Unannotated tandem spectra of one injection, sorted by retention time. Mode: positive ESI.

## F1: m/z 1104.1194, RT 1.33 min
# weak (0-10%)
184.1039, 443.7655, 491.8083, 926.7827, 935.8564, 995.9637
# medium (10-40%)
170.0490, 181.0862, 183.1246, 185.0784, 266.0952, 303.1290, 321.9288, 369.1163, 512.9329, 513.7446, 557.9241, 589.1589, 678.4009, 786.0786, 789.9669, 836.7078, 857.0242, 873.2859, 905.9501, 928.1948, 929.8448, 943.0360, 944.0325, 944.9892, 955.0159, 1023.9626, 1039.9391, 1048.9371, 1069.5604
# strong (40-100%)
183.0990

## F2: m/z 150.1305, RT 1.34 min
# weak (0-10%)
80.9518, 84.9594, 88.0150, 89.0618, 104.0075, 108.9316, 110.0071, 122.0213, 123.0811, 127.0336, 128.0180, 128.9859, 130.0300, 132.0043, 132.0393, 132.9740, 133.0061, 135.1053, 135.8930, 139.0735, 146.0353, 146.9796
# strong (40-100%)
150.1280

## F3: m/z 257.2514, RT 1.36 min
# medium (10-40%)
97.0661, 111.0837, 125.0651, 133.0819, 133.1002, 143.0849, 143.1087, 151.0733, 165.0951, 172.9709, 174.9580, 189.0649, 193.0868, 198.0463, 199.0938, 207.0156, 207.0528, 210.0101, 215.0351, 215.0759, 216.0548, 219.0401, 223.0999, 224.0700, 224.1117, 230.0285, 233.0812, 234.0149, 234.0758, 236.0714, 237.1428, 237.1766, 238.0754, 239.1380, 249.0701
# strong (40-100%)
257.2495

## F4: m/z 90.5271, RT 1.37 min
# weak (0-10%)
79.2632
# medium (10-40%)
79.4050
# strong (40-100%)
79.0163, 88.0225, 90.5261

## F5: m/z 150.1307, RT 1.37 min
# weak (0-10%)
82.0100, 88.0094, 90.9765, 97.9919, 104.9841, 107.0867, 110.0061, 117.9558, 123.0127, 125.1053, 126.0464, 128.0185, 129.0470, 130.0391, 130.9667, 132.0052, 132.8983, 133.0016, 135.1035, 136.9321, 137.0043, 138.9586, 143.1112, 147.0376, 147.0690, 147.9125, 148.0408
# strong (40-100%)
150.1281

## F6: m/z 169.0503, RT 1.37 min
# medium (10-40%)
135.0846, 139.9858, 146.9170, 147.0328, 147.9924, 151.0733
# strong (40-100%)
74.9746, 100.0157, 105.0718, 108.0383, 110.0083, 113.0325, 115.9606, 115.9927, 124.9539, 127.0763, 128.0429, 135.0476, 137.0322, 139.0032, 145.0031, 145.0246, 146.0378, 149.9868, 150.0185, 151.0299, 152.0264, 152.9554, 169.0468

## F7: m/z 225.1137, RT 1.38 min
# medium (10-40%)
91.0506, 95.0881, 99.0408, 105.0371, 114.0929, 116.9744, 117.9796, 123.1209, 125.0741, 139.0525, 141.0001, 141.9542, 143.9839, 147.0835, 161.9704, 165.1336, 167.0341, 167.0686, 179.1181, 182.0224, 182.9876, 183.1007, 184.2065, 185.9827, 197.2295, 200.1301, 200.9445, 206.0719, 207.0301, 207.0644, 207.0997, 209.1555, 213.0233, 219.0078
# strong (40-100%)
143.9597, 225.1115

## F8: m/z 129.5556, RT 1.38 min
# medium (10-40%)
84.0519, 86.0581, 99.1319, 126.9754
# strong (40-100%)
95.0493, 96.9720, 100.0366, 101.0603, 111.0083, 111.0464, 113.0664, 117.0436, 118.0444, 119.0434, 127.0494

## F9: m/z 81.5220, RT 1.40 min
# medium (10-40%)
78.8261
# strong (40-100%)
79.0187

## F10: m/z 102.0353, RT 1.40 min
# weak (0-10%)
84.9557, 87.9329, 87.9795, 88.0897, 93.0421, 100.0348
# medium (10-40%)
85.0089, 91.0280, 97.0054, 97.0296
# strong (40-100%)
79.0180, 88.0232

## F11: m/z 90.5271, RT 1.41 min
# weak (0-10%)
79.0738, 88.0935
# medium (10-40%)
78.9057, 87.9460, 88.1234, 89.0037
# strong (40-100%)
79.0181, 88.0255

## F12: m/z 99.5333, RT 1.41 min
# medium (10-40%)
91.0658
# strong (40-100%)
79.0145, 82.0334, 87.0023, 88.0236, 97.0270

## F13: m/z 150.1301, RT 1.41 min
# weak (0-10%)
90.9823, 91.0544, 95.8563, 96.9662, 98.0077, 99.0012, 103.0356, 105.0718, 108.0549, 112.8697, 114.9833, 117.8716, 127.0540, 128.0205, 128.9792, 130.9633, 133.0086, 139.9482, 141.9850, 143.0113, 144.0342, 147.0546, 147.1584
# medium (10-40%)
132.0057, 135.1033
# strong (40-100%)
150.1289

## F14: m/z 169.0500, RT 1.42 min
# medium (10-40%)
82.0136, 83.0533, 95.0823, 105.0249, 105.0698, 109.0613, 110.0125, 110.0417, 122.0633, 123.0790, 126.0509, 134.9413, 141.0907, 148.0239, 148.0530, 150.0478, 150.0746, 159.0879, 162.0106, 166.0428
# strong (40-100%)
169.0472

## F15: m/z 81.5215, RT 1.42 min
# strong (40-100%)
79.0181, 79.5257

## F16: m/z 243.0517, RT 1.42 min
# weak (0-10%)
201.0519
# medium (10-40%)
99.1201, 100.0774, 103.0740, 119.9724, 127.0069, 135.0615, 136.0741, 139.0103, 146.0234, 149.0937, 167.0882, 169.0258, 171.0865, 176.0207, 183.2166, 184.1042, 185.0720, 186.9829, 187.0265, 189.0487, 198.0045, 198.0298, 211.1193, 218.9991, 223.0377, 224.1329, 226.0769, 227.0953, 227.1283, 235.0637, 238.9240
# strong (40-100%)
183.1016, 243.0478

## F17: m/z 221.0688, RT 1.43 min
# medium (10-40%)
111.0041, 111.0293, 139.9246, 147.0304, 157.0163, 161.1353, 180.1344, 181.0759, 182.0789, 185.0503, 192.9543, 204.0599, 212.8985, 215.0645
# strong (40-100%)
95.9771, 129.0154, 133.0430, 139.0074, 139.0760, 141.0167, 156.1372, 157.0509, 162.0612, 167.0008, 175.0319, 175.0618, 188.0594, 192.0705, 199.0511, 203.0406, 203.0888, 210.1373, 211.0788, 214.0908, 221.0697

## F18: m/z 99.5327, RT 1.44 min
# medium (10-40%)
91.0259
# strong (40-100%)
80.9787, 82.0190, 87.0059, 97.0112, 97.0279, 97.9525, 97.9997

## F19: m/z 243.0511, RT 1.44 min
# medium (10-40%)
85.0731, 101.0633, 105.0208, 111.1152, 112.9923, 115.9563, 134.9365, 136.9181, 142.0181, 148.0214, 155.0720, 157.0037, 158.9874, 172.0013, 181.0492, 185.0502, 185.1151, 194.0533, 197.1260, 199.0658, 201.9727, 204.1024, 207.1131, 208.0277, 210.0217, 217.0624, 219.9885, 221.0980, 222.0638, 223.0822, 225.1528, 226.1514, 239.0100
# strong (40-100%)
177.0185, 183.0996, 243.0518

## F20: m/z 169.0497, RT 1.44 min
# weak (0-10%)
107.9534
# medium (10-40%)
88.9548, 95.0473, 105.0697, 113.0981, 122.1203, 134.0410, 143.9982, 144.9815, 153.0268, 153.1056, 163.0609, 165.0083
# strong (40-100%)
84.9575, 97.1053, 125.0630, 128.0158, 139.0501, 146.0314, 146.9700, 150.9388, 151.0756, 169.0485

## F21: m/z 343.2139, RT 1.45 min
# weak (0-10%)
152.0092, 183.1949, 187.0944, 228.9012, 324.7887
# medium (10-40%)
142.1272, 158.9949, 163.0177, 164.0867, 181.0490, 181.1240, 184.1032, 185.0556, 185.1070, 197.0478, 211.1278, 213.8490, 214.0528, 223.9986, 229.1090, 231.1711, 237.0480, 239.9771, 240.2431, 271.0924, 281.0052, 303.0255, 307.0436, 323.0264, 323.0836, 325.0793, 326.8867, 327.2075, 328.2518, 341.2615
# strong (40-100%)
183.0989

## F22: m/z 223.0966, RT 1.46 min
# medium (10-40%)
154.1487
# strong (40-100%)
133.0427, 134.0569, 141.9620, 142.0036, 142.9776, 149.0617, 152.0212, 154.0277, 158.0500, 159.9698, 162.9691, 166.0674, 169.0642, 170.0515, 174.9814, 177.0859, 179.0645, 182.9792, 183.1008, 189.1331, 191.0593, 191.1308, 197.0530, 201.0231, 201.0514, 201.9667, 202.0997, 203.0656, 205.0785, 205.1070, 206.0743, 207.0554, 209.0448, 212.9706

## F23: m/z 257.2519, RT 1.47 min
# medium (10-40%)
103.0697, 187.1730, 233.0444
# strong (40-100%)
85.1005, 97.0640, 116.0718, 124.0299, 168.9892, 172.0531, 179.9684, 185.0146, 192.1199, 195.1051, 196.9329, 197.1201, 198.9995, 199.1118, 200.0283, 203.1053, 204.0509, 206.0772, 215.0657, 216.0545, 221.1153, 224.0399, 235.0295, 235.0631, 235.1028, 238.2225, 239.0865, 239.1388, 248.0500, 250.8506, 253.0620, 255.0191

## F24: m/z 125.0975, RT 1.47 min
# medium (10-40%)
81.0717, 90.0221, 107.0886, 107.1277, 114.0141, 115.0300, 125.0955
# strong (40-100%)
84.9581

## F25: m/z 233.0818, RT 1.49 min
# medium (10-40%)
97.9091, 154.0180, 217.0857, 218.0192, 220.0367
# strong (40-100%)
123.0810, 125.0940, 140.9905, 143.0278, 153.0267, 158.9723, 163.0379, 166.9980, 169.0980, 175.1949, 179.0007, 179.0380, 188.0182, 189.0621, 189.9635, 191.0182, 205.0787, 210.0706, 215.1197, 231.0529

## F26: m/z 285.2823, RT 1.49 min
# medium (10-40%)
267.7342
# strong (40-100%)
107.0846, 114.1056, 124.0367, 125.1319, 143.1135, 145.0365, 153.0045, 155.1141, 156.0052, 168.0928, 171.0081, 180.0914, 193.0481, 199.0586, 201.0939, 209.8976, 212.0077, 216.0547, 217.0857, 219.0632, 239.0652, 243.0947, 243.2405, 244.0109, 244.1664, 244.8541, 245.0628, 253.0084, 261.0165, 261.0808, 263.0848, 266.0890, 267.1329, 268.0143, 269.0089

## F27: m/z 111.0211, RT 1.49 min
# medium (10-40%)
93.0746, 102.9789
# strong (40-100%)
77.9978, 79.0188, 82.0189, 87.0057, 88.0261, 90.0090, 91.0287, 97.0268, 99.0150, 100.0268, 102.0342

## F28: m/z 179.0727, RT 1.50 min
# medium (10-40%)
83.9187, 108.9877
# strong (40-100%)
104.0095, 120.0813, 123.0413, 127.9707, 135.0752, 143.1087, 148.9769, 149.0546, 150.0108, 151.9331, 152.1171, 162.0737, 168.0489, 171.0856, 179.0730

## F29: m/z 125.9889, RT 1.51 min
# medium (10-40%)
85.9621, 107.0826, 110.9748
# strong (40-100%)
84.9606, 99.0824, 108.9891, 124.0524

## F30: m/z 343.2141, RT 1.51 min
# weak (0-10%)
123.0503, 163.0407, 189.0569, 225.1052, 245.0725, 246.7390, 253.1164, 274.0926, 299.1718, 313.0678, 315.0004, 316.9922, 327.1028, 341.2654
# medium (10-40%)
105.0351, 163.0751, 180.0730, 181.0876, 184.1024, 211.0962, 213.0467, 214.1228, 231.1046, 242.1030, 274.0036, 283.1219, 321.1158, 327.2000, 341.3242
# strong (40-100%)
183.0998

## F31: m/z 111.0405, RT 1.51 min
# medium (10-40%)
88.9811, 100.0097, 101.0394
# strong (40-100%)
79.0136, 88.0001, 88.0244, 93.0709, 97.0270, 100.0316, 102.0341, 107.0126, 107.0538, 109.0481, 111.0398

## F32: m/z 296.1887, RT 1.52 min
# weak (0-10%)
181.0839, 185.2399, 233.0784, 237.1125, 241.0730, 242.1371, 275.0555, 275.1183, 279.1503
# medium (10-40%)
109.0335, 111.0419, 114.0590, 124.9851, 125.1009, 134.0434, 137.0300, 139.0714, 140.9884, 163.9874, 182.0950, 184.1046, 203.0292, 219.1729, 221.0123, 239.2407, 243.1384, 250.0450, 250.0922, 257.2453, 257.2696, 261.1808, 265.0288, 273.0195, 273.9970, 289.1776
# strong (40-100%)
183.1002

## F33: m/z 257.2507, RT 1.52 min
# weak (0-10%)
238.7579
# medium (10-40%)
102.9851, 131.0465, 133.0866, 162.0790, 164.0230, 167.1114, 170.0520, 171.0318, 179.0782, 180.0944, 182.0225, 183.1089, 192.0735, 192.9543, 195.9153, 198.0241, 210.0565, 211.0615, 213.0467, 219.0050, 222.0580, 229.0097, 234.0669, 234.1157, 235.0484, 241.1224, 241.1533, 245.9831, 248.0694, 251.0436
# strong (40-100%)
81.0683, 89.0600, 205.9920, 237.9867, 257.2489

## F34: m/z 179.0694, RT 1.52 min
# medium (10-40%)
97.9584, 103.0740, 107.0476, 125.0185, 132.0074, 137.0292, 143.1113, 146.1076, 153.0023, 159.0427, 166.9905, 167.0136, 169.0517, 177.0652
# strong (40-100%)
150.0096, 161.0519, 162.0714, 163.0432, 168.0543, 171.0943, 179.0718

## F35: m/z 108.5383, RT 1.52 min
# medium (10-40%)
77.0202, 87.0673
# strong (40-100%)
77.9997, 84.9594, 86.0212, 100.0177

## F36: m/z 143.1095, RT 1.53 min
# weak (0-10%)
75.0471, 83.0864, 91.0582, 97.0662, 97.9703, 98.0983, 98.9597, 99.0824, 101.0014, 101.0554, 101.9336, 102.9751, 105.0331, 111.9834, 112.0466, 113.0368, 114.0505, 115.9657, 117.9796, 124.0170, 125.0586, 126.0151, 126.0398, 126.1001, 126.1470, 127.9731, 131.0169, 131.0442, 134.0988, 136.9578
# medium (10-40%)
84.9595, 97.1038, 107.0832, 125.9862
# strong (40-100%)
125.0962, 143.1084

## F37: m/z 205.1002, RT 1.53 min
# weak (0-10%)
99.0052, 105.0290, 109.0980, 113.0601, 125.0038, 132.0943, 144.0843, 146.0832, 147.0425, 148.1111, 153.9737, 157.0512, 158.9725, 160.0936, 164.0613, 170.0679, 177.0307, 179.0010, 181.0518, 188.0376, 188.1113, 193.0543, 194.9999
# medium (10-40%)
146.0612, 189.0726, 205.0973
# strong (40-100%)
188.0717

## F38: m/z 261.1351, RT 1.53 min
# weak (0-10%)
135.8305, 214.0821, 216.0551, 233.0724
# medium (10-40%)
111.0796, 112.0887, 123.0106, 132.1081, 135.0384, 143.1069, 157.9628, 180.0730, 180.0917, 181.0331, 183.1035, 191.9880, 197.0815, 198.9270, 199.0673, 199.1151, 204.0656, 213.9598, 215.0558, 215.1754, 217.0801, 235.0451, 243.1322, 244.1292, 245.0199, 245.0683
# strong (40-100%)
261.1321

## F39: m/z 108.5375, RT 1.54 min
# weak (0-10%)
87.1546, 89.5697
# medium (10-40%)
89.5547, 97.8423
# strong (40-100%)
89.5072, 98.5121

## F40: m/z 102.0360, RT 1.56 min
# weak (0-10%)
96.0317
# medium (10-40%)
84.9600, 97.0295, 100.0343
# strong (40-100%)
79.0170, 88.0221

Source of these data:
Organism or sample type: Homo sapiens
MS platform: maXis
Sample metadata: material: phone surface swab; time: 4 months after first collection (Time2); extract: ethanol-water (1:1); method: maXis Impact, ESI positive
Title: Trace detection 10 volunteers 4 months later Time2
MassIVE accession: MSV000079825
